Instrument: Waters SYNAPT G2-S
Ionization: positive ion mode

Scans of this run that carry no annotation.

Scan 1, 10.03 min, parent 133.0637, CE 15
# ++++ (>60%)
105.045; 133.061
# +++ (25-60%)
102.996

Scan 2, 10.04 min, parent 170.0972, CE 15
# ++++ (>60%)
132.053; 133.062; 138.027; 146.158; 152.060; 170.101

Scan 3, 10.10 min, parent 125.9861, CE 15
# ++++ (>60%)
105.522

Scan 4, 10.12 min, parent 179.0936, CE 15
# ++++ (>60%)
110.993; 111.041
# +++ (25-60%)
101.859; 102.029; 118.148; 121.151; 134.085; 137.081; 137.094; 137.124; 139.952; 143.922; 150.158; 153.987; 154.974; 156.845; 160.809; 176.911

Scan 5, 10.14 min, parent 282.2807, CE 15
# ++++ (>60%)
137.963; 155.087; 159.122; 225.150; 226.121
# +++ (25-60%)
132.930; 197.041

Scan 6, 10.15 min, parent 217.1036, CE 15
# ++++ (>60%)
107.051; 110.071; 173.875; 177.054
# +++ (25-60%)
108.054; 163.077

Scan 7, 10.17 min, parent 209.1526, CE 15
# ++++ (>60%)
100.915; 107.934; 110.089; 112.857; 124.831; 125.853; 141.839; 169.002; 173.125; 184.189; 184.826; 197.919; 199.949; 202.832; 202.916; 202.924; 206.103
# +++ (25-60%)
128.961

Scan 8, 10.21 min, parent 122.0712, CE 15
# ++++ (>60%)
107.047; 122.070

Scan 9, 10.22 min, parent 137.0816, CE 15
# ++++ (>60%)
122.070
# +++ (25-60%)
111.017; 121.026; 122.433

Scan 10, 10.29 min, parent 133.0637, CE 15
# ++++ (>60%)
105.045; 107.063; 118.087

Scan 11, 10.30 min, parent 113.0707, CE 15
# ++++ (>60%)
113.074

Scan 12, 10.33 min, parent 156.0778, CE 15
# ++++ (>60%)
106.145; 111.851; 122.105; 130.132; 156.081
# +++ (25-60%)
107.955; 109.139; 111.870; 112.027; 113.033; 113.954; 121.959; 134.836; 136.013; 151.066; 153.937

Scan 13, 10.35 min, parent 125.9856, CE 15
# ++++ (>60%)
102.265; 106.782; 117.068
# +++ (25-60%)
100.339; 102.204; 103.729; 103.766; 104.527; 105.453; 108.305; 118.550; 120.341; 123.767

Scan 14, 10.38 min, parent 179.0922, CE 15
# ++++ (>60%)
106.932; 135.017; 166.964
# +++ (25-60%)
101.060; 101.113; 113.880; 125.113; 129.077; 137.081; 137.984; 139.876; 153.039; 163.213; 164.797; 167.066; 171.093; 171.104; 173.816

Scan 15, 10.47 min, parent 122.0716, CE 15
# ++++ (>60%)
101.339; 110.595
# +++ (25-60%)
100.229; 108.058

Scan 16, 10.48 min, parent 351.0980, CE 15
# ++++ (>60%)
138.066; 159.919; 254.251; 302.322
# +++ (25-60%)
169.829; 190.093

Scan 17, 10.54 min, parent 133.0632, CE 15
# ++++ (>60%)
133.058
# +++ (25-60%)
132.058

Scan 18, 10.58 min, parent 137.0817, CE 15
# ++++ (>60%)
111.138

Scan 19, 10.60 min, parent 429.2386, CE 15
# ++++ (>60%)
102.987; 108.870; 161.185; 178.879; 207.860; 253.938; 258.797; 292.281; 321.877; 329.119; 343.848; 367.872; 370.054; 388.997; 397.229; 403.124; 410.741; 418.156

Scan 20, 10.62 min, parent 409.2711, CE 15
# ++++ (>60%)
243.116
# +++ (25-60%)
147.081; 160.995; 173.198; 240.175; 277.763; 279.129; 288.882; 330.012; 335.181; 372.180; 405.341
# ++ (5-25%)
405.112

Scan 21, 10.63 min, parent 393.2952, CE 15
# ++++ (>60%)
162.053; 197.021; 204.124; 240.892; 350.030; 355.184; 393.292

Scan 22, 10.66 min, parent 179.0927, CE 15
# ++++ (>60%)
114.872; 137.083; 139.857; 145.105; 158.025; 160.945
# +++ (25-60%)
104.118; 105.086; 106.035; 106.983; 107.973; 136.021; 139.068; 141.931; 152.195; 156.042; 165.069

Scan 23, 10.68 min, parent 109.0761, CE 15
# ++++ (>60%)
109.076

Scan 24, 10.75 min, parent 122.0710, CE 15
# ++++ (>60%)
120.056; 122.069

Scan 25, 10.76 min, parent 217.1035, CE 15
# ++++ (>60%)
107.061; 131.084; 135.044; 144.054; 178.048; 178.098
# +++ (25-60%)
162.079; 197.180; 202.034

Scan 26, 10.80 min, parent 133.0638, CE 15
# ++++ (>60%)
105.033; 128.995

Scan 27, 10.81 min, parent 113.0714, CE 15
# ++++ (>60%)
113.073

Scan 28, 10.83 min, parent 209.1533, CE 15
# ++++ (>60%)
113.043; 130.132; 136.106; 141.906; 168.999; 179.092; 181.935; 184.058
# +++ (25-60%)
122.069; 133.973; 140.825; 141.841; 158.099; 167.069; 167.799; 168.002; 175.034; 196.063

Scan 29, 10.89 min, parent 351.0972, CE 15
# ++++ (>60%)
171.983
# +++ (25-60%)
124.086; 195.119; 237.047; 307.080; 323.073
# ++ (5-25%)
175.913; 251.142; 269.101

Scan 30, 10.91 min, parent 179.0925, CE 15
# ++++ (>60%)
120.056; 149.185
# +++ (25-60%)
102.069; 106.127; 110.033; 110.130; 115.055; 128.146; 128.983; 131.975; 135.102; 135.174; 137.082; 147.118; 152.097; 152.807; 153.170; 164.212

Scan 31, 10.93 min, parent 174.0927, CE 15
# ++++ (>60%)
135.068
# +++ (25-60%)
133.060; 134.055; 148.087

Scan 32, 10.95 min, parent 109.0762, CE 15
# ++++ (>60%)
109.076

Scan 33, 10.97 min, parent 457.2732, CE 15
# ++++ (>60%)
353.873; 354.718
# +++ (25-60%)
116.852; 118.881; 122.896; 151.012; 168.104; 185.113; 200.982; 215.761; 223.923; 244.855; 256.245; 296.912; 345.279; 363.443; 366.764; 385.723

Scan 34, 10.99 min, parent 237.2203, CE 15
# ++++ (>60%)
111.083; 224.145
# +++ (25-60%)
108.963; 111.009; 136.090; 155.035; 155.091
# ++ (5-25%)
160.207; 179.089; 220.137

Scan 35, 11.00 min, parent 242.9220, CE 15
# ++++ (>60%)
185.044
# +++ (25-60%)
119.060; 136.055; 147.080; 156.090; 159.955; 175.106

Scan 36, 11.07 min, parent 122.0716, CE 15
# ++++ (>60%)
113.822

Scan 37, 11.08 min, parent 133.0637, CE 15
# ++++ (>60%)
107.048; 133.061

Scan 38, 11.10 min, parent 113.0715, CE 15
# ++++ (>60%)
100.083; 101.861; 108.921

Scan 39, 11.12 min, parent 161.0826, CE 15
# ++++ (>60%)
117.070; 122.070; 123.068; 136.024; 152.127

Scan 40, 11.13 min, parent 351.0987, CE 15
# ++++ (>60%)
224.931; 278.656
# +++ (25-60%)
162.161; 186.889; 254.586

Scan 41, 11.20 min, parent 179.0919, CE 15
# ++++ (>60%)
105.105; 106.875; 124.076; 133.091; 136.010; 136.861; 137.089; 144.881; 155.087
# +++ (25-60%)
102.943; 112.923; 122.898; 127.111; 129.105; 130.107; 141.071; 164.014; 170.155

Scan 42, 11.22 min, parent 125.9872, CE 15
# ++++ (>60%)
100.003

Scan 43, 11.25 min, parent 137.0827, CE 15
# ++++ (>60%)
107.023; 109.120; 130.904; 131.901; 133.965; 134.989
# +++ (25-60%)
134.835

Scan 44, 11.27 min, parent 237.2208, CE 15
# ++++ (>60%)
105.019; 213.060
# +++ (25-60%)
124.051; 185.081; 224.136; 228.989

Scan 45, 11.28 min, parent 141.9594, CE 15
# ++++ (>60%)
141.237

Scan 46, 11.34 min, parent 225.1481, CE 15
# ++++ (>60%)
129.069; 153.054; 225.145
# +++ (25-60%)
106.065; 107.061; 110.931; 121.101; 142.991; 149.094; 195.057; 195.105; 202.950; 211.130
# ++ (5-25%)
107.050

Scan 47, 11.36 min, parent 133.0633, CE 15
# ++++ (>60%)
118.041
# +++ (25-60%)
121.090; 133.067

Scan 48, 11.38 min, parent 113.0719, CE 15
# ++++ (>60%)
105.078; 107.269; 109.223; 109.291; 109.369
# +++ (25-60%)
100.593; 103.749; 104.583; 106.500; 107.140; 108.784; 110.648

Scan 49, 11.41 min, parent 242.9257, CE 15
# ++++ (>60%)
119.053; 163.098; 171.119
# +++ (25-60%)
159.127; 161.085

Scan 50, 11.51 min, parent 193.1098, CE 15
# ++++ (>60%)
107.048; 152.118; 161.028; 162.671; 181.669

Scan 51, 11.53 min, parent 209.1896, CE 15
# ++++ (>60%)
110.995; 114.037; 116.945; 119.044; 137.069; 155.841; 160.906; 175.186; 178.192; 196.883
# +++ (25-60%)
113.965; 114.956; 122.848; 124.830; 137.120; 165.859; 172.921; 190.936

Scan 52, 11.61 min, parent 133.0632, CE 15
# ++++ (>60%)
107.063

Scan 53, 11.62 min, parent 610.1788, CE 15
# ++++ (>60%)
355.070
# +++ (25-60%)
221.085; 266.999; 281.053
# ++ (5-25%)
149.046; 221.077; 224.865; 281.048; 327.966; 356.064; 356.073; 357.059; 357.066; 374.832; 403.977; 459.323; 489.054; 497.100

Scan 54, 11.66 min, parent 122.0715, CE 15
# ++++ (>60%)
101.013; 108.864; 108.908; 115.940
# +++ (25-60%)
106.106; 108.023; 109.989

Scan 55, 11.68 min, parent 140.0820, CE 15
# ++++ (>60%)
122.072

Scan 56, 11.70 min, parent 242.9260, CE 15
# ++++ (>60%)
114.023; 121.075; 157.090; 164.055; 172.118; 183.032; 212.093; 230.149

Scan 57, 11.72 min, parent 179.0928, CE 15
# ++++ (>60%)
122.052; 123.010; 147.980; 153.159; 167.214
# +++ (25-60%)
101.008; 119.996; 124.040; 129.154; 137.079; 137.084; 141.958; 155.868; 161.114; 165.173; 166.807; 174.035; 175.154

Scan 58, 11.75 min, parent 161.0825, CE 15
# ++++ (>60%)
120.054; 132.062
# +++ (25-60%)
121.066; 123.059; 123.063; 145.065

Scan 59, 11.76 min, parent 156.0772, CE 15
# ++++ (>60%)
117.046

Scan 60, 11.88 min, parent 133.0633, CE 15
# ++++ (>60%)
106.066

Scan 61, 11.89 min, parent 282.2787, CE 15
# ++++ (>60%)
107.072; 155.856; 202.041
# +++ (25-60%)
117.068; 179.806; 222.106; 265.150; 274.089

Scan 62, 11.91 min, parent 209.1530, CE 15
# ++++ (>60%)
201.140; 209.153
# +++ (25-60%)
100.008; 110.069; 118.050; 120.025; 120.860; 124.944; 136.033; 137.084; 146.847; 149.843; 155.943; 160.183; 162.183; 171.069; 173.048; 180.953

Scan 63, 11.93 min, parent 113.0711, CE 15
# ++++ (>60%)
101.102; 103.125; 109.863

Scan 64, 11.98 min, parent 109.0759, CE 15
# ++++ (>60%)
109.075

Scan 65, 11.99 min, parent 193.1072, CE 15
# ++++ (>60%)
133.093; 138.064
# +++ (25-60%)
107.955; 110.951; 119.062; 126.051; 163.007

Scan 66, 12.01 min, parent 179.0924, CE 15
# ++++ (>60%)
100.131; 105.905; 105.956; 109.982; 125.109; 130.824; 131.923; 135.017; 141.076; 147.067; 150.812; 157.925; 160.819; 163.034; 168.879
# +++ (25-60%)
103.047; 127.849; 152.001

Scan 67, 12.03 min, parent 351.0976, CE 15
# ++++ (>60%)
176.120; 181.055; 189.035; 262.898; 279.262
# +++ (25-60%)
130.937; 142.075; 150.826; 230.138

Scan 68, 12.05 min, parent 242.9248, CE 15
# ++++ (>60%)
120.042; 128.870; 128.895; 160.145; 174.969; 183.070; 197.822; 202.771; 211.152; 213.171; 221.047; 230.084; 233.137; 236.082
# +++ (25-60%)
145.887; 189.826; 230.759; 241.305

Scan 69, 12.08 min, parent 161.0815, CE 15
# ++++ (>60%)
105.137; 114.888; 117.858; 124.076; 126.943; 139.017; 148.036
# +++ (25-60%)
107.920; 109.031; 109.072; 122.071; 123.850; 134.943; 140.835; 146.020; 149.081; 152.055; 152.994

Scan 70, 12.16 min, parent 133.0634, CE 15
# ++++ (>60%)
106.039; 120.056
# +++ (25-60%)
109.077

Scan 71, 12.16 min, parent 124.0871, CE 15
# ++++ (>60%)
122.092
# +++ (25-60%)
124.086

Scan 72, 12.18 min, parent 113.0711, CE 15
# ++++ (>60%)
101.073; 102.124; 103.939; 104.115; 108.877

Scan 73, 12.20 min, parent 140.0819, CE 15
# ++++ (>60%)
119.375; 129.352

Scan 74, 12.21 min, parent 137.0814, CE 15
# ++++ (>60%)
122.070
